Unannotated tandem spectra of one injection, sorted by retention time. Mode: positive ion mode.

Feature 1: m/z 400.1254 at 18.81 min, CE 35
peak_mz | intensity
160.102 | 145
161.125 | 326
202.171 | 27
203.065 | 44
220.206 | 61
237.101 | 664
238.089 | 999
250.207 | 36
261.765 | 44
270.943 | 85
279.318 | 48
280.177 | 40
306.032 | 29
316.172 | 26
346.154 | 40
364.436 | 31
381.209 | 54
382.177 | 89
382.986 | 33
390.857 | 26

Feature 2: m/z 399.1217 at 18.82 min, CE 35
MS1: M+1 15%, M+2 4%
peak_mz | intensity
160.174 | 259
237.164 | 999
279.147 | 31

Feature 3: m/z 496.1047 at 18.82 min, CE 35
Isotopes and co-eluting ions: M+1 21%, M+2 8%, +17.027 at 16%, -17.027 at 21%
peak_mz | intensity
222.957 | 31
226.143 | 73
236.951 | 99
267.264 | 172
270.772 | 59
283.714 | 40
310.057 | 48
333.933 | 75
345.941 | 78
367.075 | 45
375.102 | 358
392.282 | 89
395.293 | 102
399.018 | 595
407.255 | 33
409.231 | 42
443.057 | 73
448.322 | 51
450.242 | 212
460.499 | 62
478.331 | 781
479.024 | 999

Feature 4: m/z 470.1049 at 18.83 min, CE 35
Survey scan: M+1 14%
peak_mz | intensity
162.037 | 250
323.990 | 999

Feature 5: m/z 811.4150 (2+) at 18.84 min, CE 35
peak_mz | intensity
308.229 | 30
657.919 | 25
665.810 | 67
666.627 | 97
680.093 | 570
680.970 | 114
722.404 | 46
723.139 | 98
727.701 | 49
728.417 | 21
736.649 | 999
737.441 | 192
787.823 | 91
788.516 | 148
793.225 | 74
794.139 | 50
801.711 | 50
994.407 | 44
995.536 | 21
1065.478 | 86
1066.547 | 52
1164.524 | 154
1165.534 | 124
1166.570 | 42
1221.555 | 67
1222.656 | 79
1223.657 | 22

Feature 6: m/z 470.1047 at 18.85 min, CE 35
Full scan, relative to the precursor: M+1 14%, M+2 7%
peak_mz | intensity
162.073 | 256
323.994 | 999

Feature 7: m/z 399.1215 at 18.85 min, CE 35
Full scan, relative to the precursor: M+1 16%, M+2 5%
peak_mz | intensity
160.057 | 306
237.133 | 999
279.190 | 50
381.186 | 28

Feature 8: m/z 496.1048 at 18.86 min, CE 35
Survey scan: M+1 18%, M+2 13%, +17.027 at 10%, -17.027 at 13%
peak_mz | intensity
189.008 | 54
214.964 | 167
271.216 | 62
279.041 | 48
314.897 | 202
325.047 | 42
337.314 | 165
343.334 | 278
365.806 | 153
369.817 | 119
374.972 | 414
397.255 | 188
421.226 | 222
431.262 | 310
432.221 | 45
441.133 | 170
451.095 | 127
459.947 | 384
464.488 | 46
466.206 | 97
476.919 | 81
478.131 | 999
479.039 | 724
480.956 | 144
486.451 | 264
487.732 | 217
494.117 | 59

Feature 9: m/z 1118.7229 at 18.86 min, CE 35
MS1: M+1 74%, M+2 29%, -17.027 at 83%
peak_mz | intensity
468.143 | 267
741.806 | 999
848.175 | 785
951.401 | 800

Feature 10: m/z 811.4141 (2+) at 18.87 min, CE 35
peak_mz | intensity
666.168 | 112
666.919 | 40
679.851 | 171
680.521 | 350
681.545 | 27
722.720 | 153
723.529 | 36
728.072 | 41
736.691 | 999
737.563 | 186
788.177 | 142
788.956 | 51
793.603 | 77
801.761 | 31
994.392 | 30
995.554 | 37
1065.431 | 39
1066.577 | 50
1164.577 | 110
1165.627 | 162
1166.619 | 42
1221.577 | 69
1222.610 | 51
1223.575 | 26

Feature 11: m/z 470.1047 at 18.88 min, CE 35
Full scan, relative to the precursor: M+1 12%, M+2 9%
peak_mz | intensity
162.077 | 245
323.993 | 999

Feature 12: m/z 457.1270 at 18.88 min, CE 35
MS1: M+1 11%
peak_mz | intensity
277.033 | 90
295.073 | 999
318.905 | 39
337.118 | 119
361.110 | 162
373.128 | 54
385.216 | 28
403.060 | 193
421.052 | 105
438.906 | 550

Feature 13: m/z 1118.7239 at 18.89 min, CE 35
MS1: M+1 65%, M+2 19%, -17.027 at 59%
peak_mz | intensity
608.231 | 708
1100.151 | 999

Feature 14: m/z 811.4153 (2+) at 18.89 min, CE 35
peak_mz | intensity
308.230 | 31
456.126 | 29
666.249 | 88
666.958 | 70
680.236 | 429
681.090 | 140
722.769 | 73
723.461 | 33
727.878 | 44
728.690 | 33
736.717 | 999
737.401 | 229
738.013 | 61
788.267 | 189
788.884 | 56
793.385 | 79
794.164 | 76
802.089 | 77
994.520 | 38
995.431 | 42
1065.592 | 45
1066.535 | 63
1164.683 | 154
1165.567 | 112
1166.584 | 73
1221.424 | 35
1222.578 | 103
1359.601 | 28

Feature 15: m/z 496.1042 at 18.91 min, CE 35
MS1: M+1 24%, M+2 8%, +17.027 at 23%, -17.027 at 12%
peak_mz | intensity
212.846 | 179
226.981 | 178
235.848 | 21
283.194 | 45
296.145 | 26
310.229 | 31
318.186 | 94
333.035 | 32
334.198 | 136
367.380 | 131
369.009 | 30
370.037 | 69
373.793 | 21
375.200 | 349
399.363 | 50
406.333 | 68
424.363 | 144
442.987 | 72
459.063 | 66
460.469 | 100
477.780 | 285
479.019 | 999

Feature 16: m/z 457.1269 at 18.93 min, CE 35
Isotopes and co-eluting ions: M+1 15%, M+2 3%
peak_mz | intensity
277.203 | 59
295.060 | 999
319.152 | 61
337.145 | 108
361.114 | 183
373.137 | 78
385.055 | 37
403.142 | 224
421.145 | 119
438.956 | 520

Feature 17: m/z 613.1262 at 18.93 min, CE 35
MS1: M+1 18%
peak_mz | intensity
398.322 | 21
400.347 | 23
410.033 | 999
450.156 | 25
451.317 | 22

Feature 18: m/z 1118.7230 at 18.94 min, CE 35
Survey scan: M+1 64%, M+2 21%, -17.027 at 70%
peak_mz | intensity
1074.556 | 999

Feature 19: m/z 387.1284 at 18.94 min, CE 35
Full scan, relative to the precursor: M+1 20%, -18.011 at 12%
peak_mz | intensity
207.150 | 31
369.014 | 999

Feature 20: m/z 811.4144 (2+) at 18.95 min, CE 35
peak_mz | intensity
308.344 | 30
538.218 | 28
665.763 | 30
666.489 | 117
671.376 | 21
680.242 | 515
681.015 | 114
722.804 | 113
723.580 | 50
727.640 | 39
728.382 | 29
736.728 | 999
737.511 | 310
788.340 | 183
789.026 | 68
793.625 | 77
801.749 | 55
1065.511 | 60
1066.530 | 66
1164.521 | 107
1165.550 | 145
1166.645 | 36
1221.790 | 72
1222.646 | 62
1223.635 | 28

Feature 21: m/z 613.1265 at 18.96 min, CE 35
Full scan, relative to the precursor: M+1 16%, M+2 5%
peak_mz | intensity
410.042 | 999

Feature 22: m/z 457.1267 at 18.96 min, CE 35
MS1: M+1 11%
peak_mz | intensity
277.132 | 62
295.027 | 999
307.047 | 28
319.132 | 48
337.043 | 94
361.106 | 153
373.123 | 56
385.085 | 34
391.024 | 21
403.056 | 246
411.092 | 50
421.151 | 100
439.028 | 471

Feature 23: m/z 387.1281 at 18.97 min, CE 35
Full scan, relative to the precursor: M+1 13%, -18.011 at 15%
peak_mz | intensity
207.215 | 31
369.024 | 999

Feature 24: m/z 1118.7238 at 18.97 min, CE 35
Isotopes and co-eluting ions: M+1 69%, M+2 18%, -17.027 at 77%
peak_mz | intensity
638.711 | 187
873.647 | 999
935.383 | 351
956.014 | 390
1090.074 | 294

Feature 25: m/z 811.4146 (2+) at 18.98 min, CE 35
peak_mz | intensity
308.312 | 34
456.230 | 42
538.412 | 27
665.862 | 109
666.586 | 95
680.127 | 795
681.071 | 139
722.690 | 195
723.583 | 55
727.777 | 59
728.523 | 31
736.393 | 999
737.051 | 943
738.005 | 27
787.902 | 186
788.692 | 221
793.241 | 117
793.975 | 68
801.770 | 74
994.479 | 70
995.509 | 31
1065.528 | 109
1066.576 | 74
1164.560 | 268
1165.559 | 167
1166.607 | 41
1221.537 | 103
1222.558 | 73

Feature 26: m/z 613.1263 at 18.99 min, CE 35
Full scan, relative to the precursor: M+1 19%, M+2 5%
peak_mz | intensity
399.238 | 29
400.260 | 29
410.052 | 999
450.156 | 22
451.219 | 33
580.386 | 20

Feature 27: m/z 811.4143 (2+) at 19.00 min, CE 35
peak_mz | intensity
308.296 | 40
666.169 | 109
666.815 | 35
671.703 | 22
679.797 | 159
680.471 | 445
722.759 | 145
723.666 | 21
727.807 | 63
728.639 | 35
736.694 | 999
737.500 | 300
787.805 | 62
788.584 | 185
793.291 | 52
794.040 | 82
801.731 | 44
994.404 | 42
995.440 | 35
1065.441 | 61
1066.520 | 41
1164.495 | 129
1165.544 | 146
1166.629 | 68
1221.624 | 50
1222.541 | 54

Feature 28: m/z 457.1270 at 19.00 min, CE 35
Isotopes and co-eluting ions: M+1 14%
peak_mz | intensity
277.133 | 64
295.103 | 999
319.181 | 34
337.049 | 109
350.109 | 65
361.097 | 180
373.177 | 65
385.089 | 24
403.120 | 157
411.073 | 174
421.051 | 88
439.035 | 575

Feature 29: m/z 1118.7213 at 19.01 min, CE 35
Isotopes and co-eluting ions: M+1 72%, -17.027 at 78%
peak_mz | intensity
393.099 | 302
681.563 | 242
771.948 | 907
903.819 | 364
951.190 | 344
955.789 | 418
1056.735 | 999
1074.896 | 683

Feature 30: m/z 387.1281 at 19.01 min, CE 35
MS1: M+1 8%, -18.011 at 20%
peak_mz | intensity
207.055 | 59
333.700 | 39
369.034 | 999

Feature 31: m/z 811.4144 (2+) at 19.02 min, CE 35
peak_mz | intensity
308.261 | 27
538.466 | 21
666.428 | 160
680.171 | 504
681.025 | 123
722.355 | 31
723.051 | 135
727.866 | 44
736.696 | 999
737.471 | 276
788.319 | 196
789.014 | 61
793.263 | 78
794.056 | 68
802.206 | 49
994.472 | 28
995.528 | 27
1065.477 | 57
1066.517 | 61
1164.586 | 131
1165.615 | 152
1166.668 | 54
1221.561 | 61
1222.647 | 80
1223.622 | 31

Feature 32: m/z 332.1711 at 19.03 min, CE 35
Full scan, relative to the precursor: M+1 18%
peak_mz | intensity
144.067 | 376
157.115 | 23
158.205 | 125
172.098 | 585
189.166 | 472
215.140 | 22
240.245 | 45
258.171 | 999
259.217 | 52
284.096 | 45
301.140 | 239
314.165 | 301
315.201 | 624

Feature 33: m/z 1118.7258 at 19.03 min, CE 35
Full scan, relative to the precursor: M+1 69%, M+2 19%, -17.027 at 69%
peak_mz | intensity
952.166 | 721
987.791 | 999

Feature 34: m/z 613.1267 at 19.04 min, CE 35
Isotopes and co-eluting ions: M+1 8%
peak_mz | intensity
318.232 | 26
367.199 | 25
397.430 | 40
398.245 | 95
399.249 | 142
400.251 | 108
410.023 | 999
448.245 | 94
449.277 | 58
450.260 | 175
451.249 | 146
569.148 | 40
579.977 | 46
580.628 | 29
581.282 | 25
595.257 | 36

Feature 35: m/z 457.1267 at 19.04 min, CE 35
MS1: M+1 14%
peak_mz | intensity
174.123 | 22
277.189 | 42
295.094 | 999
307.043 | 47
315.121 | 20
319.025 | 63
323.941 | 25
337.191 | 119
342.942 | 22
344.236 | 24
348.245 | 31
350.040 | 450
359.302 | 25
361.087 | 94
373.142 | 89
375.694 | 61
385.202 | 48
393.055 | 30
394.126 | 23
397.036 | 28
402.974 | 126
411.106 | 552
421.141 | 35
439.114 | 593

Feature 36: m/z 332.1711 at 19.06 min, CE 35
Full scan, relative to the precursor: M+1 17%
peak_mz | intensity
144.095 | 322
172.052 | 533
189.166 | 366
240.198 | 29
258.160 | 999
259.236 | 50
284.079 | 21
301.235 | 203
314.164 | 237
315.195 | 539

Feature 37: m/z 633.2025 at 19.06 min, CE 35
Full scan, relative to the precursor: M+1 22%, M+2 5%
peak_mz | intensity
291.218 | 161
308.268 | 36
309.033 | 426
452.968 | 74
470.994 | 999

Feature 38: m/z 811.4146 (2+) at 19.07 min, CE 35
peak_mz | intensity
665.851 | 74
666.477 | 75
680.174 | 480
680.980 | 95
722.725 | 131
723.482 | 27
727.727 | 44
728.513 | 26
736.679 | 999
737.501 | 242
788.300 | 202
789.012 | 62
793.285 | 79
794.116 | 71
801.714 | 41
994.580 | 41
995.591 | 31
1065.423 | 62
1066.489 | 49
1164.532 | 161
1165.596 | 133
1166.689 | 40
1221.519 | 45
1222.595 | 72

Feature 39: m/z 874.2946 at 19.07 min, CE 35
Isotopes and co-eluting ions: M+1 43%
peak_mz | intensity
308.763 | 230
312.380 | 167
344.060 | 404
421.390 | 274
457.257 | 117
471.751 | 99
569.389 | 240
574.208 | 471
609.229 | 370
626.549 | 481
633.464 | 204
660.490 | 217
683.047 | 354
684.136 | 319
727.552 | 219
743.724 | 999
745.969 | 523
761.517 | 172
782.323 | 179
786.382 | 370
793.038 | 719
794.061 | 249
800.679 | 954
807.533 | 420
816.515 | 293
820.324 | 147
851.881 | 862
853.275 | 167

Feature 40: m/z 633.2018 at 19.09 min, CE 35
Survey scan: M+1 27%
peak_mz | intensity
291.097 | 146
309.104 | 352
453.105 | 53
470.983 | 999

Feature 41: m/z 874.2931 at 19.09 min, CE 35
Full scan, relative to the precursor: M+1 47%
peak_mz | intensity
309.195 | 290
358.341 | 277
386.045 | 153
422.033 | 77
430.514 | 175
432.278 | 44
471.191 | 522
599.187 | 380
631.255 | 142
632.766 | 69
642.247 | 162
684.414 | 399
687.095 | 82
711.848 | 65
720.869 | 385
757.318 | 894
778.322 | 107
779.350 | 120
786.415 | 36
792.568 | 528
800.674 | 999
807.150 | 581
826.169 | 55
838.225 | 217
839.019 | 133
842.930 | 244
850.693 | 246
857.058 | 318

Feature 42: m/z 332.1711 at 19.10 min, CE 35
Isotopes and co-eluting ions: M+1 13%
peak_mz | intensity
144.092 | 353
157.134 | 34
158.089 | 118
172.135 | 594
189.113 | 487
240.184 | 34
258.167 | 999
259.144 | 43
284.179 | 45
301.227 | 210
314.159 | 278
315.117 | 565

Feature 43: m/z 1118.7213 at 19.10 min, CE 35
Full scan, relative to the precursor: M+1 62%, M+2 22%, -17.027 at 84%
peak_mz | intensity
450.861 | 373
500.547 | 430
569.196 | 800
702.138 | 183
813.103 | 718
897.974 | 999
938.113 | 526
1001.112 | 383
1050.828 | 329
1056.491 | 961

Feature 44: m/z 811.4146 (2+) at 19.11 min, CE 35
peak_mz | intensity
308.102 | 21
456.174 | 20
538.331 | 24
665.814 | 56
666.511 | 95
680.177 | 539
681.061 | 95
722.700 | 134
727.681 | 58
736.640 | 999
737.458 | 210
787.818 | 67
788.568 | 147
793.271 | 94
793.986 | 40
801.670 | 36
994.528 | 37
995.564 | 22
1065.457 | 52
1066.509 | 61
1164.595 | 130
1165.541 | 102
1166.575 | 40
1221.718 | 55
1222.622 | 46

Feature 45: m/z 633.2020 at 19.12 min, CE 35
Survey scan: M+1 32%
peak_mz | intensity
291.102 | 205
308.292 | 36
308.948 | 449
453.176 | 60
470.993 | 999

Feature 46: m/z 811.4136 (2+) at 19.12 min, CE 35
peak_mz | intensity
308.287 | 31
666.081 | 131
667.116 | 21
680.089 | 525
680.889 | 83
722.350 | 66
722.997 | 67
727.724 | 44
728.529 | 28
736.612 | 999
737.450 | 202
788.161 | 226
788.935 | 33
793.219 | 85
794.021 | 64
801.771 | 83
994.406 | 37
995.483 | 24
1065.518 | 81
1066.486 | 39
1164.538 | 176
1165.594 | 121
1166.675 | 40
1221.547 | 64
1222.569 | 42

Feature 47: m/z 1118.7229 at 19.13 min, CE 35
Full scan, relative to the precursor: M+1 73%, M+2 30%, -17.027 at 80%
peak_mz | intensity
622.324 | 573
940.504 | 943
1050.828 | 530
1061.392 | 349
1073.702 | 999
1091.838 | 229

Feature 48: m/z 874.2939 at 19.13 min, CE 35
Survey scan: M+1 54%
peak_mz | intensity
312.233 | 187
351.108 | 129
409.242 | 179
412.915 | 93
445.271 | 79
500.200 | 118
568.271 | 112
624.067 | 117
635.635 | 309
672.677 | 167
684.537 | 81
691.491 | 45
712.404 | 76
730.356 | 105
752.613 | 78
758.631 | 144
759.323 | 115
764.564 | 356
778.299 | 41
789.972 | 240
800.528 | 999
808.602 | 203
819.716 | 205
824.603 | 379
852.079 | 299
856.044 | 159
857.503 | 380
859.741 | 360

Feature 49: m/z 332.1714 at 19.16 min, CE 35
peak_mz | intensity
144.166 | 342
157.207 | 26
158.127 | 115
172.109 | 574
189.210 | 385
240.276 | 34
258.161 | 999
259.150 | 56
276.245 | 22
284.144 | 27
301.180 | 210
314.162 | 263
315.170 | 583

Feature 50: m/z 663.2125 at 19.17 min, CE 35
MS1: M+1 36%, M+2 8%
peak_mz | intensity
261.133 | 32
321.060 | 290
339.023 | 999
483.115 | 34
500.916 | 719

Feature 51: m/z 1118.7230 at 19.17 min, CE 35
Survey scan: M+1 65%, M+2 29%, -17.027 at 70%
peak_mz | intensity
816.211 | 999
955.753 | 559
1015.970 | 421

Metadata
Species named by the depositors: Brassica oleracea var. capitata
Instrument: LTQ-FT (Thermo Fisher Scientific)
Sample: organism: Brassica oleracea var. capitata; tissue: leaf; cultivar: YR Tenkuu
Dataset: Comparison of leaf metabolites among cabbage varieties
